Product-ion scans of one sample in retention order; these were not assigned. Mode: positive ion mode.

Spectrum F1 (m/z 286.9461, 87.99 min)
	95.0854 = 1
	104.9917 = 100
	177.0668 = 9
	204.9554 = 3
	205.0430 = 4
	213.1102 = 1
	222.8686 = 1
	224.9648 = 2

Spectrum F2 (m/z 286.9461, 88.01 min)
	104.9965 = 100
	108.9187 = 2
	122.9584 = 3
	124.0335 = 2
	137.1056 = 2
	147.0373 = 5
	155.0624 = 3
	162.0556 = 2
	176.9656 = 14
	184.1150 = 3
	187.0176 = 2
	191.0460 = 2
	194.9472 = 2
	197.0483 = 4
	198.1348 = 2
	201.9966 = 5
	202.9239 = 2
	204.9038 = 13
	209.0883 = 3
	213.1220 = 5
	215.1357 = 2
	222.9913 = 5
	225.0273 = 5
	227.1080 = 15
	228.7793 = 27
	240.2038 = 2
	241.0416 = 3
	243.1055 = 4
	244.0754 = 6
	245.0674 = 5
	251.1505 = 5
	259.1334 = 8
	268.2968 = 12
	269.1285 = 31
	270.0944 = 5
	273.1557 = 2

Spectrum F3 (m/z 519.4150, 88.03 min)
	181.1865 = 6
	301.1956 = 5
	319.3893 = 7
	361.2950 = 5
	375.3021 = 6
	379.4033 = 5
	389.3299 = 6
	391.2335 = 6
	401.4099 = 5
	403.3499 = 5
	413.3024 = 4
	415.3269 = 5
	431.4718 = 12
	432.4441 = 4
	434.1161 = 16
	435.2741 = 11
	437.2651 = 22
	438.1157 = 6
	441.5007 = 5
	443.4271 = 5
	445.3046 = 19
	447.4461 = 4
	457.5072 = 4
	459.3290 = 58
	460.4827 = 13
	461.4391 = 25
	462.4196 = 5
	463.4986 = 5
	475.5134 = 12
	483.4487 = 19
	491.1606 = 7
	497.2791 = 5
	501.5272 = 100
	502.5387 = 33
	503.3251 = 6
	510.5938 = 11

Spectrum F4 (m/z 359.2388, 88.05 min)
	106.9500 = 4
	123.1608 = 6
	155.0952 = 7
	161.1887 = 5
	163.0117 = 8
	175.0536 = 4
	177.1226 = 15
	197.0902 = 5
	211.2146 = 4
	213.1178 = 5
	226.8777 = 5
	229.1407 = 6
	232.2658 = 9
	232.9644 = 5
	248.2343 = 6
	253.0779 = 8
	255.2000 = 7
	269.1128 = 6
	271.2137 = 14
	273.1775 = 8
	274.1162 = 7
	275.2605 = 12
	277.1004 = 14
	287.1410 = 5
	299.1077 = 28
	300.2119 = 7
	301.1641 = 25
	312.1414 = 6
	315.2710 = 9
	317.0379 = 28
	318.1660 = 9
	323.2975 = 8
	331.0942 = 8
	340.1727 = 6
	341.2932 = 100
	342.2748 = 24

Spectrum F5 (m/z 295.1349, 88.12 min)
	109.0633 = 16
	134.8387 = 15
	137.0950 = 23
	137.1063 = 17
	137.9999 = 58
	138.9921 = 23
	147.1154 = 16
	149.1313 = 20
	161.9997 = 21
	178.9721 = 28
	179.0260 = 100
	180.9159 = 29
	194.8198 = 15
	206.9644 = 18
	207.0980 = 58
	207.1349 = 14
	207.1514 = 15
	213.0090 = 36
	225.0423 = 23
	235.1297 = 24
	237.0559 = 35
	237.1086 = 52
	237.9118 = 20
	244.7733 = 16
	256.8337 = 15
	277.1377 = 54
	277.1666 = 35
	277.2118 = 56
	283.7427 = 16

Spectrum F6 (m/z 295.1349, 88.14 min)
	95.0761 = 3
	99.0529 = 3
	109.0311 = 3
	123.0592 = 7
	137.1162 = 8
	149.1853 = 6
	157.0172 = 4
	165.1242 = 5
	177.1273 = 5
	179.1137 = 12
	181.1324 = 4
	193.0948 = 4
	195.1666 = 4
	196.2032 = 4
	197.1370 = 4
	207.1039 = 6
	209.0234 = 5
	209.9476 = 4
	221.0897 = 7
	222.9682 = 3
	225.0874 = 4
	234.1327 = 3
	235.0860 = 25
	237.0396 = 37
	239.1663 = 5
	241.2199 = 3
	249.1785 = 5
	250.1120 = 5
	251.1552 = 6
	252.0760 = 2
	253.1951 = 11
	259.2391 = 7
	267.2115 = 4
	276.1781 = 8
	277.1950 = 100
	278.2191 = 14

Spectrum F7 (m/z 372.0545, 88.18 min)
	104.9917 = 6
	107.9662 = 1
	120.9811 = 2
	138.9926 = 3
	148.9876 = 2
	162.0071 = 2
	187.8746 = 1
	195.0350 = 1
	228.9006 = 100
	283.2617 = 3
	297.9842 = 2
	298.9803 = 1
	314.0021 = 2
	315.0098 = 28

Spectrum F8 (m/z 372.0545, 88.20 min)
	254.0639 = 1
	269.1975 = 1
	283.2142 = 6
	286.9767 = 9
	289.1897 = 1
	289.9516 = 7
	290.8840 = 7
	295.2250 = 1
	309.3651 = 1
	312.1003 = 3
	313.3114 = 7
	313.9751 = 100
	314.9723 = 10
	330.0662 = 2
	337.0255 = 1
	353.3144 = 4
	354.2506 = 10
	355.3135 = 6
	356.0767 = 6

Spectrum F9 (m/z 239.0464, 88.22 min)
	116.9676 = 41
	117.9709 = 15
	120.9732 = 1
	124.1114 = 1
	134.9781 = 3
	135.9811 = 2
	138.0001 = 25
	138.1277 = 1
	138.9839 = 2
	156.0106 = 1
	162.0000 = 14
	164.1430 = 2
	179.0266 = 46
	179.0772 = 1
	180.0106 = 2
	180.9946 = 18
	181.0829 = 1
	182.1531 = 7
	195.0357 = 45
	196.0391 = 100
	196.1683 = 2
	196.9536 = 1
	197.0402 = 42
	221.2017 = 2
	222.1846 = 3

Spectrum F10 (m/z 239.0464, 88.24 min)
	109.0247 = 2
	123.0551 = 3
	124.1158 = 2
	125.0733 = 1
	133.0423 = 6
	136.9342 = 2
	138.0876 = 2
	151.0551 = 1
	152.9929 = 1
	154.1989 = 1
	164.0895 = 3
	165.1198 = 3
	169.1242 = 1
	175.1598 = 2
	177.0874 = 5
	178.0876 = 5
	178.9756 = 100
	180.1077 = 2
	181.0188 = 6
	182.0532 = 12
	193.0443 = 4
	194.9823 = 35
	195.9759 = 79
	197.0018 = 47
	203.1984 = 5
	211.1180 = 2
	220.1649 = 1
	221.1210 = 39
	222.0983 = 14

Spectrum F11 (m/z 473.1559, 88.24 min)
	96.0459 = 3
	103.0750 = 14
	104.9922 = 12
	116.9678 = 9
	139.0704 = 3
	179.0188 = 4
	195.0355 = 62
	205.9597 = 4
	219.0674 = 3
	237.0822 = 49
	253.2415 = 4
	293.9885 = 4
	296.9417 = 7
	325.1611 = 5
	327.0403 = 4
	334.2089 = 5
	361.1561 = 33
	371.1214 = 3
	417.2173 = 100

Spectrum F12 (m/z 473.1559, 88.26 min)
	103.0808 = 2
	195.0533 = 6
	237.0357 = 100
	283.2323 = 3
	287.1456 = 5
	290.8376 = 4
	315.2220 = 3
	325.1946 = 3
	331.1915 = 2
	341.3173 = 2
	342.9886 = 3
	356.9547 = 3
	362.2167 = 3
	363.0899 = 3
	367.1428 = 3
	371.2182 = 2
	374.3196 = 2
	385.3464 = 6
	388.1404 = 10
	389.0728 = 5
	391.1833 = 12
	399.3074 = 7
	411.4697 = 3
	413.2614 = 15
	414.2712 = 5
	415.2438 = 13
	417.2161 = 85
	418.2428 = 3
	431.6919 = 2
	436.7582 = 4
	437.4622 = 5
	443.8876 = 3
	454.4164 = 8
	455.3816 = 44
	456.3771 = 14
	464.8109 = 2

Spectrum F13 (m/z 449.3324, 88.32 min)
	85.0362 = 11
	99.1166 = 6
	141.0483 = 14
	142.1026 = 18
	143.1297 = 5
	150.0597 = 4
	177.1031 = 5
	179.0930 = 6
	277.3022 = 5
	289.2412 = 13
	290.1338 = 32
	291.1931 = 25
	307.3241 = 5
	308.3265 = 10
	309.3111 = 10
	329.3054 = 4
	347.3971 = 6
	361.4357 = 7
	364.0586 = 14
	365.1740 = 12
	367.1838 = 23
	387.3451 = 7
	389.1725 = 52
	390.1944 = 10
	391.2296 = 32
	392.2752 = 5
	393.0683 = 4
	403.4004 = 8
	405.3067 = 14
	406.2539 = 4
	407.3767 = 10
	413.4727 = 5
	414.7914 = 4
	431.3813 = 100
	432.2497 = 11
	433.3129 = 12

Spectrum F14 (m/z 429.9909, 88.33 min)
	104.9918 = 31
	117.0578 = 4
	130.0657 = 3
	147.0648 = 5
	149.0449 = 6
	230.0903 = 4
	283.8178 = 3
	311.2935 = 100
	341.0161 = 14
	342.0169 = 32
	345.2384 = 5
	359.0251 = 5
	360.0272 = 13
	366.8613 = 5
	371.0404 = 3
	371.1651 = 5
	386.0394 = 4

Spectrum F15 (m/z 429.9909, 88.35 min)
	104.9318 = 11
	208.9114 = 9
	210.9462 = 6
	233.1245 = 5
	239.1352 = 5
	272.0529 = 7
	297.1126 = 5
	311.3453 = 100
	314.1223 = 5
	318.9568 = 20
	320.0681 = 7
	320.9868 = 38
	323.2544 = 4
	326.0867 = 5
	341.0470 = 31
	342.0331 = 47
	345.0239 = 34
	347.9567 = 23
	349.0657 = 5
	359.0594 = 4
	360.0059 = 5
	367.1628 = 4
	369.2014 = 11
	370.1112 = 25
	371.1991 = 11
	372.1792 = 16
	373.2533 = 8
	385.1567 = 4
	386.2325 = 7
	387.2280 = 6
	388.0602 = 5
	394.1915 = 4
	395.2510 = 9
	411.3662 = 28
	412.3288 = 30
	413.3268 = 19

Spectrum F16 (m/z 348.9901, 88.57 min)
	123.1472 = 5
	124.0684 = 3
	126.1174 = 3
	177.1005 = 5
	179.0978 = 6
	187.0441 = 8
	193.1465 = 4
	195.0890 = 5
	208.8937 = 5
	211.2088 = 5
	220.1776 = 6
	222.1854 = 3
	227.2413 = 3
	232.2903 = 3
	235.2744 = 3
	247.2107 = 3
	251.2933 = 3
	261.2150 = 10
	264.0928 = 4
	267.0486 = 26
	273.0277 = 8
	275.2681 = 4
	277.2180 = 4
	289.1094 = 31
	291.2410 = 16
	292.2179 = 9
	293.2337 = 3
	303.2166 = 15
	305.3241 = 15
	306.1474 = 4
	307.1570 = 12
	307.8771 = 3
	313.3358 = 8
	330.2371 = 14
	331.3080 = 100
	332.2390 = 12

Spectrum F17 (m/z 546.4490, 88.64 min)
	273.0929 = 3
	293.1306 = 3
	319.2855 = 5
	333.2203 = 3
	351.1630 = 3
	363.3654 = 4
	387.0558 = 3
	403.2591 = 5
	419.2241 = 5
	442.4890 = 3
	444.3276 = 4
	447.3749 = 26
	459.3438 = 4
	461.2348 = 16
	462.1482 = 7
	464.1808 = 5
	465.2582 = 13
	470.4356 = 4
	475.2040 = 3
	483.3966 = 3
	486.1834 = 32
	487.2915 = 17
	488.3900 = 15
	489.4075 = 3
	490.5304 = 3
	501.7006 = 4
	503.1414 = 6
	504.1249 = 5
	505.3565 = 4
	510.5387 = 5
	511.5381 = 8
	516.8986 = 4
	527.2664 = 5
	528.5284 = 66
	529.4049 = 100
	537.9521 = 5

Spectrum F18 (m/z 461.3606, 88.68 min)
	97.1000 = 6
	123.0407 = 7
	123.0793 = 8
	136.9343 = 6
	149.0229 = 100
	169.1205 = 6
	190.1764 = 6
	195.0970 = 13
	222.9753 = 10
	255.1180 = 14
	329.1936 = 9
	360.0140 = 6
	387.2278 = 8
	443.3541 = 10
	461.3553 = 55

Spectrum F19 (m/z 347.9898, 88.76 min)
	111.1333 = 11
	149.0914 = 5
	162.9876 = 5
	178.2202 = 7
	187.0709 = 19
	193.0864 = 8
	203.0605 = 16
	206.0839 = 7
	223.2177 = 8
	230.1388 = 6
	245.0852 = 7
	260.1811 = 8
	263.1519 = 26
	265.9404 = 12
	272.9946 = 5
	274.1826 = 11
	275.2778 = 9
	284.2346 = 6
	285.3014 = 8
	288.0869 = 60
	290.1688 = 22
	302.3213 = 6
	303.2952 = 15
	304.0700 = 22
	305.1344 = 17
	306.1138 = 11
	307.0315 = 15
	311.3275 = 12
	313.2916 = 7
	318.3143 = 5
	319.3743 = 16
	320.2365 = 21
	329.3029 = 33
	330.2338 = 100
	331.1752 = 27
	339.4129 = 6

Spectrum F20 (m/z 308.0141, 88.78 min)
	110.0713 = 4
	123.1335 = 4
	151.1357 = 4
	161.1617 = 4
	167.1496 = 7
	169.1823 = 5
	177.2003 = 6
	177.9404 = 14
	192.1697 = 4
	194.1076 = 7
	195.2010 = 6
	209.0646 = 9
	220.1322 = 9
	223.1941 = 8
	224.0539 = 4
	226.0452 = 6
	236.0856 = 5
	243.2092 = 5
	245.2046 = 5
	248.1900 = 36
	249.1508 = 15
	250.1318 = 12
	252.2957 = 9
	261.2832 = 8
	262.1804 = 5
	264.2294 = 7
	265.1421 = 8
	266.0572 = 21
	266.9781 = 46
	271.1948 = 6
	272.2865 = 6
	273.2218 = 17
	280.3374 = 7
	289.2389 = 52
	290.2791 = 100
	291.2488 = 39

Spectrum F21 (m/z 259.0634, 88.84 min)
	90.0831 = 3
	105.0723 = 2
	114.8876 = 5
	132.1772 = 2
	136.9980 = 3
	143.0007 = 3
	147.0188 = 8
	156.0493 = 2
	156.9405 = 49
	161.0392 = 3
	162.1695 = 2
	171.0869 = 6
	173.9688 = 4
	175.0544 = 3
	176.9091 = 26
	181.2063 = 3
	185.1035 = 8
	189.9851 = 7
	198.0756 = 8
	199.1516 = 27
	201.0023 = 7
	202.1493 = 2
	204.1629 = 2
	206.2453 = 2
	213.2145 = 4
	214.1744 = 3
	215.0968 = 19
	216.0986 = 12
	216.9991 = 100
	223.1765 = 11
	229.0392 = 4
	230.2411 = 4
	240.3013 = 28
	241.0980 = 57
	242.1545 = 24
	242.9115 = 3

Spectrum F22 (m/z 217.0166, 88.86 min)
	69.0954 = 1
	107.0029 = 1
	110.0915 = 2
	111.0724 = 3
	113.9940 = 2
	115.0517 = 3
	118.8730 = 2
	129.1149 = 3
	134.9365 = 3
	147.1451 = 3
	155.0744 = 43
	157.0207 = 100
	158.0112 = 6
	161.1672 = 3
	173.0695 = 32
	175.0730 = 8
	176.0494 = 3
	187.0851 = 2
	198.1178 = 6
	199.1891 = 45
	200.1411 = 2

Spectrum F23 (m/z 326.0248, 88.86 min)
	98.9836 = 16
	104.9923 = 1
	123.0411 = 1
	141.9954 = 2
	153.0694 = 8
	162.9977 = 1
	163.0336 = 4
	171.0797 = 2
	174.9914 = 1
	181.0832 = 1
	183.0621 = 1
	197.0761 = 1
	213.1105 = 1
	213.7840 = 1
	215.0255 = 6
	216.7599 = 1
	216.9886 = 2
	223.9941 = 44
	224.9782 = 100
	228.0934 = 3
	229.1006 = 5
	233.0354 = 15
	245.1494 = 3
	249.9734 = 16
	251.0462 = 7
	266.0049 = 9
	266.9863 = 92
	267.0115 = 14
	267.9626 = 1
	267.9917 = 6

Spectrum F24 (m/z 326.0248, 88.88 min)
	89.1130 = 2
	123.0269 = 3
	132.9832 = 7
	137.0413 = 8
	139.0883 = 2
	163.1418 = 2
	175.0648 = 3
	177.1303 = 4
	181.0775 = 2
	183.0584 = 5
	195.0826 = 4
	197.0637 = 10
	209.2169 = 1
	212.1998 = 1
	214.2142 = 1
	221.1349 = 1
	223.2123 = 2
	239.2383 = 4
	242.0942 = 3
	245.1723 = 14
	251.0135 = 37
	253.3034 = 5
	265.2405 = 5
	266.1758 = 5
	267.0325 = 100
	268.1467 = 5
	269.2066 = 8
	281.2315 = 3
	283.2950 = 2
	284.2348 = 3
	285.1813 = 7
	291.2153 = 4
	295.3298 = 2
	299.2799 = 3
	309.2038 = 29
	310.2764 = 5

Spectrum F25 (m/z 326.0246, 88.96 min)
	100.0398 = 2
	167.0698 = 2
	170.1281 = 2
	181.0799 = 3
	182.0128 = 2
	183.1454 = 2
	192.9936 = 3
	193.9856 = 2
	196.1282 = 2
	211.1294 = 2
	221.1010 = 2
	224.1711 = 2
	233.1894 = 2
	234.2128 = 2
	237.1324 = 2
	238.2632 = 3
	240.9609 = 2
	244.0219 = 3
	248.2664 = 2
	253.2926 = 2
	263.2271 = 3
	265.8708 = 100
	266.9753 = 27
	268.1690 = 6
	269.1455 = 2
	272.1008 = 2
	280.2358 = 2
	281.1300 = 2
	283.3459 = 3
	284.0492 = 7
	289.2209 = 3
	290.2164 = 4
	291.1664 = 4
	307.2016 = 20
	308.1849 = 35
	309.2418 = 10

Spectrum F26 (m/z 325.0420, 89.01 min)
	96.9425 = 2
	109.1128 = 2
	123.0416 = 4
	137.0560 = 3
	165.1397 = 3
	177.1207 = 3
	181.0754 = 6
	191.1353 = 4
	192.0906 = 3
	193.1156 = 7
	205.1886 = 3
	207.2213 = 4
	209.1760 = 3
	211.1988 = 5
	219.2299 = 4
	224.1464 = 2
	233.1815 = 3
	237.1676 = 8
	239.1006 = 3
	243.1022 = 8
	251.2338 = 7
	263.2680 = 5
	264.1866 = 6
	265.0270 = 100
	266.0541 = 28
	267.0717 = 20
	279.2356 = 7
	281.1618 = 5
	282.2316 = 2
	283.2331 = 11
	293.3146 = 4
	296.2491 = 4
	297.2986 = 2
	306.2546 = 21
	307.2575 = 80
	308.2846 = 7

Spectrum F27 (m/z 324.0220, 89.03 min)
	141.8548 = 4
	151.1845 = 4
	165.1348 = 9
	171.0197 = 5
	176.1216 = 6
	179.0063 = 10
	180.0358 = 9
	193.0221 = 9
	194.1488 = 7
	195.7751 = 7
	205.1805 = 5
	209.0789 = 11
	210.1284 = 10
	221.0810 = 4
	225.1112 = 5
	234.9725 = 11
	239.1047 = 31
	243.0568 = 4
	247.1345 = 7
	250.1090 = 5
	250.9416 = 4
	261.2367 = 13
	262.9898 = 19
	264.0480 = 69
	265.0576 = 71
	266.1719 = 27
	267.2143 = 12
	277.3321 = 8
	279.2356 = 20
	280.1839 = 4
	281.2297 = 13
	288.1516 = 9
	289.2942 = 8
	305.3008 = 51
	306.2811 = 100
	307.3221 = 27

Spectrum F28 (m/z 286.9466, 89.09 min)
	81.0944 = 2
	104.8943 = 100
	151.0385 = 3
	155.0364 = 6
	159.0922 = 2
	177.1141 = 10
	178.1248 = 2
	181.1186 = 2
	184.1276 = 2
	187.0993 = 2
	191.0885 = 3
	193.1406 = 2
	197.0418 = 3
	203.2433 = 3
	204.0785 = 2
	204.9376 = 22
	223.1897 = 4
	225.1610 = 7
	226.2023 = 8
	227.0809 = 12
	228.1248 = 6
	228.9457 = 19
	230.1101 = 4
	240.2830 = 4
	241.2912 = 3
	242.1276 = 2
	243.1157 = 10
	244.0628 = 6
	245.1517 = 11
	246.0647 = 3
	252.1998 = 2
	255.2343 = 2
	259.2001 = 4
	268.2581 = 12
	269.1422 = 37
	270.2547 = 12

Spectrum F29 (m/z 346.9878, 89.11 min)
	132.9986 = 6
	135.0203 = 9
	147.0516 = 6
	149.1701 = 8
	152.9943 = 7
	186.9693 = 16
	191.1673 = 6
	195.1141 = 5
	203.0951 = 6
	209.1356 = 8
	228.9929 = 5
	231.0466 = 5
	233.0707 = 11
	243.1487 = 6
	246.0624 = 6
	258.2278 = 5
	259.1644 = 6
	261.0843 = 8
	262.0748 = 13
	264.1878 = 6
	264.9389 = 20
	275.1012 = 9
	285.1547 = 12
	286.8182 = 47
	289.0454 = 30
	290.9811 = 10
	301.1466 = 7
	303.1093 = 18
	305.1180 = 22
	305.9641 = 8
	311.1183 = 8
	313.1518 = 5
	315.1382 = 6
	319.2055 = 18
	329.1754 = 100
	330.0190 = 19

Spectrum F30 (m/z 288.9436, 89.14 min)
	92.0041 = 2
	104.9918 = 100
	106.0857 = 47
	107.0894 = 4
	126.0486 = 2
	128.8322 = 2
	172.9709 = 15
	174.9139 = 12
	179.1971 = 2
	227.1999 = 24
	228.2031 = 7
	229.0334 = 2
	271.1673 = 3

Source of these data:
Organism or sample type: Homo sapiens
Mass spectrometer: LTQ Orbitrap Velos
This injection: time: 7 hours; treatment: MERS-CoV delta4b mutant infection; method: lipidomics, positive mode; material: Calu-3 2B4 cells
Title: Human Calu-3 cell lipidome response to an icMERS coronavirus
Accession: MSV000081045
